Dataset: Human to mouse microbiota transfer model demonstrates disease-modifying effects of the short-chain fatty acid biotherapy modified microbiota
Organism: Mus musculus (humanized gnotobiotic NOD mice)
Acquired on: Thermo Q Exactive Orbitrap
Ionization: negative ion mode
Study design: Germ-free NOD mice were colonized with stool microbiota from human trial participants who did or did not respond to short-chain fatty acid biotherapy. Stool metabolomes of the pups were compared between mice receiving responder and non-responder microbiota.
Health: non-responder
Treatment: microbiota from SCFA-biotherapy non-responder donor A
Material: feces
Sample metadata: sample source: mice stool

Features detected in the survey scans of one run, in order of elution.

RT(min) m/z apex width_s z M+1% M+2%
9.95 285.109 1.3e6 54 - - -
9.95 292.104 9.5e5 48 - - -
9.95 255.124 4.4e5 17 - - -
9.95 338.088 3.4e5 15 - - -
9.95 354.119 2.9e5 25 - - -
9.95 156.078 2.7e5 20 - - -
9.96 323.077 1.4e6 29 1 21 -
9.96 167.035 8.3e5 19 - - -
9.96 365.196 3.0e5 16 - - -
9.96 287.023 2.6e5 14 - - -
9.96 287.150 2.5e5 46 - - -
9.96 315.120 2.4e5 43 - - -
9.98 263.023 4.1e5 18 - - -
9.98 421.162 2.7e5 13 - - -
9.98 300.156 2.4e5 19 - - -
9.98 206.075 2.2e5 10 - - -
9.99 245.139 2.6e6 14 1 16 -
9.99 171.030 6.1e5 23 - - -
9.99 207.029 3.4e5 5 - - -
9.99 334.060 2.5e5 28 - - -
10.01 275.101 1.5e6 17 - - -
10.01 387.108 1.5e6 17 - - -
10.01 173.082 7.8e5 40 - - -
10.01 122.066 7.2e5 14 - - -
10.01 659.332 4.8e5 17 - - -
10.01 355.102 2.3e5 11 - - -
10.01 114.020 2.3e5 13 - - -
10.01 301.152 2.2e5 17 - - -
10.02 265.119 9.2e5 12 - - -
10.02 193.050 8.8e5 16 - - -
10.02 218.103 5.2e5 57 - - -
10.02 379.151 5.2e5 17 - - -
10.02 129.019 3.9e5 49 - - -
10.02 424.209 2.6e5 6 - - -
10.04 201.113 2.0e6 51 1 11 -
10.04 331.102 8.2e5 25 - - -
10.04 248.057 3.5e5 24 - - -
10.04 181.572 3.3e5 28 - - -
10.04 399.187 3.2e5 27 - - -
10.04 190.051 2.8e5 17 - - -
10.04 270.061 2.5e5 17 - - -
10.05 465.150 2.7e5 35 - - -
10.05 315.093 2.2e5 6 - - -
10.07 206.989 1.2e6 17 - - -
10.07 206.981 4.9e5 13 - - -
10.07 327.119 3.9e5 30 - - -
10.07 120.050 2.9e5 9 - - -
10.07 314.155 2.7e5 27 - - -
10.07 268.971 2.2e5 12 - - -
10.08 228.979 1.3e6 16 - - -
10.08 262.094 1.1e6 33 - - -
10.08 158.046 9.1e5 32 - - -
10.08 100.053 3.9e5 16 - - -
10.08 388.113 3.4e5 15 - - -
10.08 244.118 3.4e5 54 - - -
10.08 273.081 3.2e5 42 - - -
10.08 219.175 2.5e5 48 - - -
10.08 429.103 2.3e5 22 - - -
10.08 354.060 2.2e5 16 - - -
10.10 563.140 1.4e6 34 1 34 -
10.10 149.072 9.4e5 15 - - -
10.10 280.083 3.7e5 22 - - -
10.10 322.092 2.2e5 16 - - -
10.10 339.156 2.2e5 19 - - -
10.11 343.151 6.1e5 28 - - -
10.11 206.976 4.6e5 17 - - -
10.11 394.113 3.1e5 28 - - -
10.11 513.091 2.4e5 7 - - -
10.11 596.340 2.2e5 6 - - -
10.11 201.088 2.2e5 7 - - -
10.13 276.073 5.8e5 20 - - -
10.13 514.325 4.6e5 154 - - -
10.13 282.097 3.9e5 29 - - -
10.13 367.151 2.7e5 27 - - -
10.14 347.125 4.3e5 24 - - -
10.14 257.114 4.3e5 23 - - -
10.14 87.009 3.8e5 23 - - -
10.16 258.098 9.0e5 21 - - -
10.16 223.082 3.0e5 29 - - -
10.16 99.045 2.3e5 38 - - -
10.16 347.097 2.3e5 40 - - -
10.16 350.136 2.2e5 18 - - -
10.16 209.093 2.2e5 15 - - -
10.17 157.013 5.5e5 12 - - -
10.17 112.052 3.4e5 15 - - -
10.19 407.132 2.2e5 15 - - -
10.20 220.073 1.5e6 29 - - -
10.20 141.019 7.8e5 18 - - -
10.20 230.066 7.0e5 38 - - -
10.20 339.120 3.9e5 31 - - -
10.20 421.130 3.4e5 31 - - -
10.20 309.101 2.7e5 42 - - -
10.20 162.056 2.6e5 21 - - -
10.20 399.180 2.5e5 9 - - -
10.20 373.113 2.4e5 13 - - -
10.20 577.298 2.3e5 15 - - -
10.20 537.124 2.3e5 17 - - -
10.22 292.140 1.0e6 87 - - -
10.22 288.082 3.8e5 26 - - -
10.22 593.150 3.7e5 24 - - -
